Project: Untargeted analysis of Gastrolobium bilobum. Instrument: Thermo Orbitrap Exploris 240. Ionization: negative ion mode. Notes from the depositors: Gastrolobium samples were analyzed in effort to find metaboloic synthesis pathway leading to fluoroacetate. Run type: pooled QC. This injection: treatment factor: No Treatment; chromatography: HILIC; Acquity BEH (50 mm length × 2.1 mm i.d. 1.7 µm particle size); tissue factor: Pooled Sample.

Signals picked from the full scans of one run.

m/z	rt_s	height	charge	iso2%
287.996	62	7.1e4	-	-
302.066	62	6.9e4	-	-
425.195	62	6.8e4	-	-
303.970	62	5.9e4	-	-
182.994	62	5.1e4	-	-
84.009	62	2.7e5	-	-
129.976	62	1.7e5	-	-
183.934	62	1.7e5	-	-
232.932	62	1.5e5	-	-
297.153	62	7.4e4	-	-
253.031	62	7.1e4	-	-
347.039	62	6.1e4	-	-
325.078	62	3.4e5	-	-
242.067	62	1.4e5	-	-
271.006	62	1.3e5	-	-
434.094	62	1.1e5	-	-
220.009	62	1.0e5	-	-
311.135	62	6.4e4	-	-
453.217	62	5.8e4	-	-
342.104	62	5.3e4	-	-
235.997	62	5.1e4	-	-
113.991	62	4.7e4	-	-
228.084	63	1.1e5	-	-
449.203	63	9.0e4	-	-
344.979	63	5.2e4	-	-
190.842	63	3.6e4	-	-
314.052	63	1.4e5	-	-
148.070	63	8.4e4	-	-
111.020	63	8.1e4	-	-
339.104	63	7.8e4	-	-
88.004	63	7.5e4	-	-
366.094	63	5.0e4	-	-
163.061	63	4.8e4	-	-
218.993	63	4.5e4	-	-
417.079	63	4.0e5	-	-
391.136	63	3.1e5	-	-
433.208	63	2.1e5	-	-
133.051	63	1.4e5	-	-
356.122	63	1.3e5	-	-
336.999	63	1.3e5	-	-
203.019	63	1.3e5	-	-
68.996	63	8.3e4	-	-
161.082	63	7.9e4	-	-
280.067	63	6.6e4	-	-
361.138	63	1.8e5	-	-
227.056	63	1.2e5	-	-
335.099	63	9.6e4	-	-
296.041	63	8.7e4	-	-
102.020	63	4.7e4	-	-
234.062	63	4.4e4	-	-
239.077	64	4.3e5	1	-
317.088	64	1.1e5	-	-
236.041	64	7.1e4	-	-
307.068	64	5.9e4	-	-
127.004	64	4.4e4	-	-
296.981	64	4.3e4	-	-
297.119	64	3.5e4	-	-
244.094	64	3.2e5	-	-
92.034	64	2.0e5	-	-
131.035	64	1.2e5	-	-
330.083	64	1.1e5	-	-
184.075	64	9.5e4	-	-
221.019	64	7.1e4	-	-
395.156	64	3.9e4	-	-
136.052	64	9.3e4	-	-
284.137	64	7.9e4	-	-
246.072	64	6.3e4	-	-
61.021	64	5.7e4	-	-
392.167	64	3.5e4	-	-
325.114	65	3.0e5	1	-
492.314	65	1.6e5	1	-
211.094	65	1.5e5	-	-
238.130	65	1.3e5	-	-
199.064	65	9.7e4	-	-
343.209	65	7.7e4	-	-
248.079	65	4.1e4	-	-
163.061	65	4.0e4	-	-
273.020	65	9.5e4	-	-
322.114	65	7.6e4	-	-
541.273	65	7.1e4	-	-
74.024	65	7.1e4	-	-
206.103	65	6.9e4	-	-
209.067	65	6.9e4	-	-
153.059	65	5.7e4	-	-
257.078	65	4.7e4	-	-
292.177	65	7.4e4	-	-
584.328	65	5.9e4	-	-
245.077	65	4.1e4	-	-
202.073	65	4.1e4	-	-
294.084	65	4.0e4	-	-
266.125	66	1.2e5	-	-
120.029	66	1.0e5	-	-
190.080	66	3.8e4	-	-
301.015	66	2.9e5	-	-
394.136	66	4.4e4	-	-
357.055	67	4.3e5	1	-
283.115	67	3.5e5	1	-
397.135	67	1.7e5	-	-
407.052	67	1.1e5	-	-
366.050	67	5.5e4	-	-
231.012	67	4.8e4	-	-
507.245	67	1.1e5	-	-
297.153	67	5.5e4	-	-
371.065	67	5.3e4	-	-
258.948	67	4.8e4	-	-
279.039	67	3.6e5	-	-
273.002	67	3.2e5	1	-
327.057	67	2.8e5	1	-
281.036	67	1.0e5	-	-
179.038	67	9.8e4	-	-
132.992	67	8.8e4	-	-
403.099	67	8.1e4	-	-
200.981	67	4.3e4	-	-
185.007	68	2.3e5	-	-
228.084	68	1.5e5	-	-
333.047	68	6.5e4	-	-
297.047	68	3.7e4	-	-
217.945	68	3.4e4	-	-
355.010	68	3.2e5	1	-
257.947	68	2.9e5	-	-
243.012	68	2.3e5	-	-
324.130	68	1.6e5	-	-
217.971	68	1.5e5	-	-
441.161	68	6.9e4	-	-
313.018	68	5.3e4	-	-
227.004	68	5.1e4	-	-
279.010	68	4.8e4	-	-
216.945	68	3.5e5	-	-
351.057	68	3.4e5	1	-
206.989	68	5.7e4	-	-
174.978	68	5.6e4	-	-
199.942	68	5.4e4	-	-
223.979	68	4.6e4	-	-
305.024	68	3.9e4	-	-
159.030	68	2.6e5	-	-
433.114	68	7.9e4	-	-
258.986	68	7.8e4	-	-
269.099	68	7.3e4	-	-
199.022	68	5.3e4	-	-
444.172	68	4.2e4	-	-
238.029	68	4.0e4	-	-
305.001	68	3.7e4	-	-
258.956	68	3.0e4	-	-
233.930	69	3.5e4	-	-
173.046	69	3.4e4	-	-
244.016	69	3.3e4	-	-
308.956	69	3.3e4	-	-
244.932	69	8.4e4	-	-
315.047	69	5.3e4	-	-
310.114	69	4.9e4	-	-
325.150	69	7.8e4	-	-
447.093	69	5.8e4	-	-
289.002	69	4.6e4	-	-
466.193	69	4.1e4	-	-
274.055	69	3.5e4	-	-
452.214	69	2.2e5	1	-
461.167	69	1.7e5	1	-
331.103	69	9.4e4	-	-
270.916	69	6.6e4	-	-
278.023	69	5.9e4	-	-
547.157	69	4.5e4	-	-
493.229	70	1.7e5	1	-
323.135	70	1.1e5	-	-
240.088	70	9.2e4	-	-
377.109	70	9.1e4	-	-
425.195	70	7.2e4	-	-
503.212	70	4.2e4	-	-
311.919	70	4.1e4	-	-
231.924	70	3.8e4	-	-
381.104	70	3.0e4	-	-
451.138	70	3.0e4	-	-
143.991	70	1.8e5	-	-
361.114	70	1.8e5	-	-
478.157	70	1.2e5	1	-
141.017	70	1.0e5	-	-
207.015	70	8.4e4	-	-
211.059	70	6.4e4	-	-
252.073	70	6.1e4	-	-
244.971	70	5.3e4	-	-
294.046	70	5.1e4	-	-
315.070	70	4.0e4	-	-
293.088	70	2.9e4	-	-
187.981	70	4.4e5	-	-
203.955	70	8.4e4	-	-
162.940	70	7.6e4	-	-
218.924	70	6.7e4	-	-
238.978	70	4.7e4	-	-
200.934	70	4.2e4	-	-
231.943	70	4.0e4	-	-
241.937	70	3.4e4	-	-
183.037	70	3.0e4	-	-
158.939	71	2.8e5	-	-
125.981	71	9.7e4	-	-
272.959	71	6.9e4	-	-
136.892	71	1.8e5	-	-
124.984	71	6.5e4	-	-
161.914	71	6.3e4	-	-
60.017	71	6.3e4	-	-
229.901	71	5.0e4	-	-
189.858	71	4.8e4	-	-
